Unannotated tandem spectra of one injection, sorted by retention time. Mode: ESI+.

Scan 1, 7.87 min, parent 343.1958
343.194	100
293.149	12
287.258	11
247.133	13
229.071	17
217.167	15
211.067	11
205.049	11
203.181	19
201.045	12
191.037	13
185.044	12
179.992	15
175.144	12
173.062	12
166.026	11
157.010	11
153.023	24
149.129	12
147.114	14
139.007	13
133.104	11
132.075	13
129.993	11
129.067	13
121.098	20
107.025	13
105.002	11

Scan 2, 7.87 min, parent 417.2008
415.417	9
415.332	7
415.287	8
414.315	7
373.301	10
359.289	6
357.213	11
354.315	7
353.304	8
350.212	12
349.778	7
349.211	100
348.179	5
343.195	5
329.219	8
300.074	5
287.130	9
271.240	4
245.193	10
225.161	7
177.138	7
166.036	7
159.992	8
159.109	11
157.100	10
145.103	8
131.084	10
116.055	8

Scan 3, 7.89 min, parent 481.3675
481.364	100
479.321	20
442.252	8
439.319	7
412.320	12
412.185	9
411.179	13
405.234	13
371.281	7
355.001	10
350.214	10
349.205	34
348.194	7
343.208	6
315.226	8
295.178	7
285.174	8
280.108	12
249.116	11
247.198	9
239.037	8
189.050	7
178.090	6
168.063	10
158.966	9
135.084	11
111.048	14
109.104	6

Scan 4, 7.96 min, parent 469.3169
469.314	100
467.458	13
451.317	11
433.966	9
429.154	8
425.308	10
354.884	8
352.227	10
341.174	9
340.226	9
337.204	11
331.320	9
320.196	9
311.232	10
297.202	9
291.187	8
281.228	11
279.146	9
262.921	10
262.152	13
220.934	10
214.215	9
200.957	11
194.934	12
158.964	9
154.925	10
148.988	14
105.067	11

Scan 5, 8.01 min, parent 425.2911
425.287	100
397.226	5
394.241	5
369.214	8
366.234	7
358.151	9
347.189	6
325.217	8
310.166	7
301.152	10
296.935	8
288.917	8
247.145	11
220.938	11
209.128	9
208.007	6
201.167	10
197.134	9
189.015	4
161.137	11
158.967	6
145.117	10
127.114	7
123.041	7
121.106	12
95.085	10

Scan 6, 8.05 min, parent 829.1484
702.399	3
609.903	3
601.313	3
595.869	3
578.824	3
553.261	3
503.274	3
501.271	3
449.075	4
448.025	7
447.034	6
446.034	11
430.916	3
422.104	3
371.197	4
362.968	7
361.985	5
360.978	42
359.983	13
358.980	100
335.906	4
333.903	3
288.162	3
264.924	3
231.963	4
230.982	4
226.955	3
116.057	4

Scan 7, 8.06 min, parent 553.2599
553.257	100
551.461	15
551.414	13
551.362	13
551.258	14
550.652	11
469.362	12
469.323	11
432.231	10
430.276	10
429.249	10
420.193	11
356.202	11
328.201	11
324.136	11
317.222	12
301.206	11
299.202	20
289.154	11
288.927	11
268.943	17
240.967	15
239.166	17
228.912	16
210.904	10
203.033	10
182.042	16
173.077	15

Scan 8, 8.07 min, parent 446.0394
399.238	6
390.223	7
335.907	7
333.905	10
328.241	6
311.228	8
279.256	7
269.968	18
261.950	6
245.929	9
243.928	12
240.949	7
238.976	8
230.960	7
229.970	8
228.962	9
219.148	6
204.907	6
183.067	6
173.124	7
158.894	7
152.010	8
148.026	15
141.127	6
117.056	20
116.074	9
116.053	100
107.961	7

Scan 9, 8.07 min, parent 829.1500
735.022	6
553.257	10
488.893	6
474.259	6
448.114	8
448.026	11
446.039	8
423.201	7
423.065	6
417.183	6
384.102	8
362.919	7
361.978	15
360.974	57
359.983	29
359.038	7
358.979	100
352.889	7
352.063	7
335.893	7
333.914	17
298.978	6
271.957	7
243.938	6
202.957	6
200.951	8
116.052	6
106.950	6

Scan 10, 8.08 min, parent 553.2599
553.255	100
551.469	16
545.582	14
518.849	15
518.333	17
517.372	12
515.238	11
459.211	12
349.213	14
340.901	14
339.231	13
313.208	16
304.204	17
288.926	15
280.178	15
275.134	12
275.074	16
270.142	19
265.968	12
239.089	23
226.947	11
220.177	18
194.936	15
183.067	19
179.066	13
173.076	12
158.957	17
142.934	12

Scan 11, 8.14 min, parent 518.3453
518.343	100
516.397	20
516.253	16
515.443	16
515.365	27
503.521	15
482.355	14
479.337	15
461.263	16
460.301	18
451.277	20
449.195	19
446.213	19
415.220	16
380.951	15
374.280	20
357.279	15
343.149	15
317.068	18
314.218	19
314.120	21
313.208	20
269.149	16
243.934	21
231.129	14
226.954	19
206.084	16
199.110	17

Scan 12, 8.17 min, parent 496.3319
496.331	100
494.570	5
494.446	4
493.831	5
493.322	4
493.209	4
492.227	4
472.237	3
459.092	4
427.314	4
405.322	4
385.281	3
369.240	5
369.206	4
359.190	5
353.248	3
351.186	4
314.269	4
301.302	4
298.927	3
291.135	5
284.180	3
254.037	4
226.954	13
215.156	5
158.967	5
158.066	3
90.977	4

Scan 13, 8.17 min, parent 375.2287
375.227	49
363.193	29
362.290	27
362.187	52
357.961	21
357.213	23
331.230	18
329.222	15
282.267	22
274.153	21
262.171	22
258.120	10
257.172	30
237.129	27
196.106	19
191.000	17
185.130	9
182.095	100
181.090	16
179.181	21
178.071	28
149.136	26
147.104	26
105.071	74

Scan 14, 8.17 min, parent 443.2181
441.389	12
441.328	13
424.225	13
409.306	14
376.227	36
375.226	100
364.289	13
357.235	11
356.138	13
341.232	14
311.267	13
309.101	17
269.201	12
263.084	18
258.155	20
237.955	15
237.921	12
220.922	18
217.194	15
215.139	12
205.154	12
203.172	11
189.165	18
169.097	18
161.091	18
119.082	15
116.054	16
109.100	20

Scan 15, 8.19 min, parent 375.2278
375.226	12
373.174	14
364.981	5
363.200	10
362.193	33
347.170	10
327.297	9
313.205	13
276.883	5
274.158	9
258.121	16
229.038	10
217.017	15
197.116	15
196.109	12
195.121	14
182.095	100
181.101	19
167.069	11
137.020	16
135.097	12
105.070	52

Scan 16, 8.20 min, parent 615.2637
613.496	6
613.451	7
583.227	6
557.417	6
542.265	10
541.262	13
540.243	39
539.242	100
538.221	8
527.311	8
471.377	6
459.339	6
423.074	7
381.062	5
377.233	7
364.221	6
363.225	6
356.254	5
324.886	7
286.712	6
271.088	6
251.128	8
226.950	8
221.974	6
219.065	5
211.106	8
185.127	6
109.058	7

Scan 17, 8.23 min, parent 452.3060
452.302	100
450.315	8
449.800	3
449.344	3
449.104	7
420.731	7
401.241	4
399.186	4
393.209	5
392.254	4
385.180	5
383.171	6
367.202	4
357.318	3
340.912	4
326.218	4
307.190	4
301.199	4
297.109	4
293.897	4
265.962	5
246.942	5
237.062	4
236.927	7
233.107	6
228.181	5
139.009	4

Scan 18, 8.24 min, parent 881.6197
881.618	100
879.728	9
869.839	9
680.809	9
618.831	12
618.376	10
608.395	16
607.413	9
607.320	9
599.859	11
565.310	15
544.844	13
513.234	16
498.908	10
487.193	9
428.181	9
404.913	9
383.260	9
363.192	14
362.928	11
355.308	11
337.910	12
336.925	9
242.923	10
226.952	12
200.946	14
171.116	15
90.977	12

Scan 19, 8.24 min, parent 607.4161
607.415	100
605.409	16
563.055	12
545.234	11
544.323	11
516.332	15
509.822	13
491.247	13
473.094	15
438.209	12
427.329	14
421.920	11
403.257	12
401.305	20
401.241	17
377.253	13
344.165	16
323.191	12
296.167	16
295.181	10
294.942	17
268.930	16
264.905	10
231.139	12
226.947	13
220.934	15
200.952	48
158.966	17

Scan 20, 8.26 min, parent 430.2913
430.292	100
428.346	21
428.236	7
427.788	10
427.350	12
427.336	18
391.292	11
387.156	7
375.324	7
371.332	8
365.218	7
363.227	7
363.174	9
362.920	11
317.248	9
311.303	8
301.214	15
297.213	8
273.187	11
259.944	9
227.959	8
226.990	11
226.955	40
214.160	7
174.082	7
158.961	14
147.114	7
110.104	11

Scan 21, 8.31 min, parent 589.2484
589.241	100
587.302	5
587.230	87
561.255	4
560.225	4
559.240	4
553.747	4
546.259	4
545.254	9
543.230	11
541.226	5
529.296	4
529.217	11
527.209	6
513.222	5
512.197	4
486.233	5
387.166	4
331.212	7
323.123	4
313.359	7
313.205	6
301.207	10
257.248	5
216.150	4
137.134	4
107.964	4
77.962	4

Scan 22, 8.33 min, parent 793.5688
793.564	100
790.380	6
778.552	7
687.439	7
587.149	6
535.190	6
467.228	7
451.294	6
450.906	6
450.192	7
438.183	7
437.166	9
411.268	7
405.360	8
404.904	6
379.912	6
368.295	6
339.285	6
301.194	6
265.958	7
250.179	7
221.171	12
185.070	7
184.071	14
177.124	7
166.064	8
158.103	6
140.954	7

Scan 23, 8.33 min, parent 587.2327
587.229	100
585.443	15
579.181	11
560.305	12
544.261	14
543.229	23
527.202	10
516.249	11
513.231	12
511.207	17
500.223	10
484.235	13
413.276	10
411.189	10
386.187	11
370.199	10
333.173	13
331.261	10
315.186	13
287.162	10
283.270	10
267.134	11
225.164	10
200.159	10
172.125	11
158.965	13
110.066	11
90.975	10

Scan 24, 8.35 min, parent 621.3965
621.393	100
619.295	8
618.445	10
597.249	9
553.340	11
531.308	8
530.332	13
529.339	23
405.253	8
389.209	9
347.288	8
340.361	9
335.138	8
317.185	10
313.166	10
311.211	8
308.254	8
304.138	10
301.200	10
288.926	14
262.915	12
238.898	10
233.171	11
226.947	15
220.934	10
215.042	10
200.963	10
192.110	10

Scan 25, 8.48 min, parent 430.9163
429.346	14
429.257	20
428.245	12
411.332	10
407.209	14
383.332	22
375.355	18
365.321	25
365.289	12
335.195	12
323.246	18
300.113	16
294.940	10
294.216	11
258.083	8
257.125	14
227.950	4
226.951	100
225.287	16
202.162	18
191.048	12
159.964	12
158.962	65
129.989	17
107.968	16

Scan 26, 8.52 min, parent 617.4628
617.459	100
615.371	17
612.920	10
597.702	13
577.393	9
561.465	8
473.337	8
463.083	10
452.307	11
411.269	8
394.876	11
384.208	9
369.206	14
367.224	8
343.125	9
337.281	9
327.221	10
315.124	11
289.153	11
273.098	9
226.947	19
211.109	10
200.953	19
199.063	9
177.154	11
158.961	19
151.077	11
100.089	16

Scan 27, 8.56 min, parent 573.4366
573.436	100
571.465	19
571.386	15
571.339	20
570.390	17
533.380	14
515.384	18
504.384	21
503.377	15
473.368	16
453.252	16
430.215	15
415.154	15
387.230	16
381.296	15
353.237	18
323.066	16
310.923	13
307.114	21
251.159	13
243.044	15
226.956	16
221.130	13
167.146	16
161.015	17
123.078	13
107.089	18
62.020	13

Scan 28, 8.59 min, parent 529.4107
529.408	100
527.270	9
515.238	6
514.403	7
507.856	5
497.295	7
496.311	8
491.309	8
490.220	6
486.258	6
470.924	7
467.208	6
463.285	6
459.386	6
407.966	5
403.201	13
395.188	6
355.181	6
353.250	9
324.857	9
293.096	12
228.954	10
226.950	8
219.953	7
200.949	7
191.055	7
190.926	8
158.963	9

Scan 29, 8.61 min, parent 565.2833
565.286	100
563.277	25
563.243	13
548.267	16
537.258	12
536.351	13
523.332	12
516.263	14
515.241	11
499.285	12
431.258	15
427.847	11
427.353	11
369.266	17
367.234	10
359.246	16
299.071	10
294.162	12
289.135	10
264.224	11
259.077	12
251.124	12
249.974	11
226.947	59
200.952	13
185.132	12
158.964	26
145.105	11

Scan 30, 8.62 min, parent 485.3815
485.378	100
483.379	8
483.316	4
482.520	3
482.382	4
477.684	3
471.847	4
413.264	4
389.267	4
386.222	5
341.077	5
325.254	3
323.229	6
321.047	5
314.099	6
305.214	6
301.205	6
283.327	7
254.281	5
251.117	6
220.930	5
218.114	5
216.984	5
212.139	6
194.934	6
158.958	5
107.967	7
103.055	7

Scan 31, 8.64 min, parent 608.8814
607.296	15
569.496	12
539.371	12
501.325	13
419.230	12
399.270	12
398.308	14
388.848	15
385.215	14
353.218	12
336.924	20
336.218	14
315.225	62
278.897	16
277.145	14
268.010	16
262.916	14
259.209	16
249.148	17
226.956	28
200.952	100
185.100	12
174.121	15
158.964	13
143.081	13
137.103	13
121.101	13
100.109	12

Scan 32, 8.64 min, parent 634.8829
633.322	15
632.476	18
599.381	14
572.419	14
568.309	15
565.480	14
520.011	16
504.346	15
463.966	17
456.299	14
442.344	18
415.198	14
371.224	18
342.233	25
332.299	20
317.254	14
316.142	15
315.212	16
294.951	18
294.929	14
288.923	17
287.133	15
228.960	17
227.949	20
226.951	100
169.048	14
158.960	30
129.981	21

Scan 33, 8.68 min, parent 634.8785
633.322	12
633.187	13
632.576	17
632.396	15
631.451	18
597.429	13
569.168	15
565.376	15
554.966	16
554.381	12
540.884	13
523.388	16
430.917	36
429.269	14
377.268	13
362.926	49
353.243	15
331.781	15
311.274	15
297.212	16
295.930	15
275.167	12
265.968	13
258.066	14
256.129	13
226.949	100
200.946	19
158.951	14

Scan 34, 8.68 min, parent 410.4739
410.471	100
393.319	9
371.174	10
363.211	7
338.195	11
331.241	12
324.785	10
324.014	8
301.295	7
280.231	10
273.246	10
267.102	9
231.026	16
229.174	6
227.133	4
217.014	7
214.250	15
209.136	13
208.144	14
173.135	11
149.131	12
138.983	9
131.082	14
123.116	9
109.104	12
93.067	13

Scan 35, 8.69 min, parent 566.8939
565.386	17
563.376	12
477.798	12
465.253	14
417.293	14
394.888	11
387.245	10
376.129	14
363.188	14
353.255	11
350.239	15
335.204	11
317.091	12
316.199	9
313.261	11
298.913	12
294.938	9
275.164	9
257.264	11
257.146	13
233.129	10
228.960	14
227.949	9
226.950	100
221.109	18
209.124	9
177.085	9
158.966	28

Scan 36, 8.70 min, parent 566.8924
565.349	11
565.279	21
565.230	19
564.349	15
536.326	14
520.960	11
502.467	12
499.153	11
442.282	15
406.316	15
385.231	17
363.238	11
363.185	15
335.219	15
304.222	18
294.939	16
265.959	12
228.954	12
227.953	11
226.983	14
226.949	100
201.132	15
189.017	10
158.964	43
148.930	12
141.068	17
140.959	10
133.097	12

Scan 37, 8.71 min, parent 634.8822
632.392	11
631.411	10
598.890	10
556.886	10
495.243	15
431.211	19
430.905	13
429.257	13
423.263	18
420.903	14
403.145	9
385.231	26
362.930	12
353.241	12
321.123	15
319.224	10
304.906	15
294.934	11
253.116	14
247.113	18
226.951	100
211.121	9
201.166	11
200.972	12
173.080	12
171.103	11
158.963	25
109.098	14

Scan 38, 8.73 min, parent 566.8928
563.283	8
556.878	11
546.454	8
537.359	10
521.299	14
499.220	9
493.209	12
430.273	9
429.283	17
421.116	9
406.847	15
397.329	12
391.251	10
381.296	11
381.195	14
333.197	8
298.267	15
295.339	9
295.219	9
271.119	15
257.191	13
243.212	15
228.967	12
226.951	100
223.111	12
196.971	15
173.122	17
158.964	28

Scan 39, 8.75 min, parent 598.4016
598.401	100
596.871	11
595.373	12
581.332	13
515.271	12
460.305	11
421.925	11
403.126	11
398.480	11
379.259	11
367.182	12
366.245	13
327.928	12
289.149	11
274.175	13
270.971	12
237.148	11
226.980	15
226.953	20
209.087	15
207.121	14
200.958	10
176.937	14
173.135	14
159.077	12
149.095	12
137.101	11
109.101	29

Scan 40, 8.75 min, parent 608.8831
606.895	18
606.449	14
606.282	11
605.533	13
605.365	13
591.380	15
579.357	15
571.546	16
481.321	13
359.225	12
357.202	16
341.211	12
339.207	13
336.920	37
335.212	12
317.180	12
310.927	16
307.131	13
303.196	15
293.147	11
268.944	12
244.997	12
229.117	12
201.946	12
200.953	100
197.092	15
174.946	16
150.127	12

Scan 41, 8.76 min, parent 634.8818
632.536	15
631.447	12
617.388	12
599.409	20
598.901	15
598.405	15
573.208	14
500.177	15
451.225	11
440.990	12
430.834	12
417.237	15
367.327	12
362.921	21
302.288	15
295.185	12
294.938	21
289.144	13
284.160	11
270.274	14
257.223	13
254.133	18
227.965	12
226.949	100
208.883	16
175.104	15
158.964	19
90.975	12

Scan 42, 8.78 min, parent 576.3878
576.385	100
574.499	29
574.374	9
574.297	11
573.361	18
556.833	10
534.381	10
515.287	12
514.867	10
511.409	13
507.371	9
487.372	9
443.348	15
441.297	11
440.871	12
414.861	10
385.292	14
352.283	9
327.181	12
324.200	9
265.958	9
246.941	13
216.920	15
200.957	12
178.114	14
174.948	12
122.036	10
115.038	12

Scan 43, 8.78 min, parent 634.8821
632.344	14
631.475	13
631.300	13
599.415	13
598.398	12
571.425	13
504.345	15
503.157	15
443.302	14
440.290	15
395.251	18
365.105	13
363.184	13
362.937	20
338.169	17
305.117	18
294.936	27
280.257	17
279.901	12
262.932	16
240.972	16
232.911	18
231.133	16
228.951	16
227.958	18
226.949	100
171.116	14
158.965	40

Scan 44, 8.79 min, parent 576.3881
576.381	100
574.500	13
560.481	8
556.023	9
537.248	6
464.195	6
439.236	7
397.226	7
378.887	8
373.237	8
369.884	8
368.970	7
345.201	6
342.761	8
341.234	9
338.175	8
309.207	6
297.176	7
284.211	8
248.095	7
244.158	7
226.944	13
200.953	9
188.095	10
173.089	7
158.958	8
122.106	10
121.098	8

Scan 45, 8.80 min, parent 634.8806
631.467	9
598.647	11
542.339	9
514.874	7
498.905	10
465.864	8
397.242	9
385.228	9
373.191	7
371.183	10
362.920	7
359.901	7
352.898	10
329.101	7
323.282	9
299.910	7
299.114	8
295.857	7
294.964	8
294.930	14
293.165	8
292.127	7
291.138	8
266.135	8
246.174	10
226.949	100
200.950	8
158.963	27

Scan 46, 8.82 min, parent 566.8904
565.132	8
447.295	9
391.303	11
363.205	10
353.212	7
327.223	7
325.200	9
313.173	7
299.872	8
297.225	9
295.207	8
269.268	8
261.159	8
249.158	7
240.147	7
239.171	10
233.137	7
227.952	16
226.948	100
223.139	8
221.148	8
217.157	7
201.128	8
178.086	12
166.089	10
158.961	37
142.986	8
129.068	8

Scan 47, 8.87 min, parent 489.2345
489.235	26
379.108	11
377.109	31
354.166	11
330.120	12
317.080	13
290.096	10
288.084	20
279.154	14
264.981	14
257.067	12
255.104	32
231.931	12
225.139	26
224.137	100
211.808	14
210.113	12
210.088	10
209.114	80
201.037	11
195.096	17
169.079	11
167.070	11
155.039	11
149.015	12
144.990	11
113.022	26
112.004	12

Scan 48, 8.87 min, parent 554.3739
554.378	100
551.640	15
551.416	25
506.733	16
475.437	16
463.325	15
450.275	15
417.327	19
377.212	20
368.320	15
360.872	13
353.261	14
352.905	14
336.930	20
313.262	15
304.904	21
282.894	25
268.951	16
265.969	17
226.950	17
210.114	25
208.941	15
205.154	15
200.964	17
176.078	16
171.109	15
144.074	23
129.987	15

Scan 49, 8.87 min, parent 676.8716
635.385	11
582.890	13
540.923	14
539.212	12
537.153	11
535.291	13
530.380	14
475.198	15
472.904	13
467.339	12
435.192	11
405.279	14
404.917	21
383.005	16
369.318	11
367.316	35
362.911	14
349.262	11
337.931	13
336.929	100
330.865	12
268.944	20
264.174	16
243.138	17
226.948	26
200.951	20
161.097	18
158.979	16

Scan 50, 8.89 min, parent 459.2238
459.221	18
457.328	3
349.094	5
348.100	5
347.098	41
305.109	4
287.069	8
259.077	10
258.071	5
243.099	9
234.969	16
229.130	4
228.128	3
227.122	10
226.097	7
225.139	5
225.090	34
224.138	46
210.115	13
209.114	100
195.100	17
179.103	4
168.076	12
167.066	6
126.027	6
113.020	15
112.013	17
111.006	5

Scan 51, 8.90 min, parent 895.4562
892.706	10
892.664	13
812.845	10
756.443	12
650.878	11
624.869	13
620.851	10
615.136	11
557.873	11
535.258	12
527.130	14
489.884	16
488.863	10
466.892	12
461.201	16
460.221	42
459.220	100
421.909	10
404.906	10
382.261	14
367.316	11
364.936	9
362.935	10
243.939	10
227.953	10
224.141	11
216.927	11
158.969	14

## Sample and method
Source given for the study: Scleractinia
Acquired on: maXis
Study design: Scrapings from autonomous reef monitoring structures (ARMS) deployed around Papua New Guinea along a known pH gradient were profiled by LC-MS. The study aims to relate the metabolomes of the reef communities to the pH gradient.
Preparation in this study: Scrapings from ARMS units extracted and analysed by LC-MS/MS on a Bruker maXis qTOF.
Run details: method: maXis qTOF LC-MS; material: ARMS unit scrapings; setting: coral reef with pH gradient, Papua New Guinea
Study: Papua New Guinea pH gradient ARMS
Keywords: marine, coral, ARMS
MassIVE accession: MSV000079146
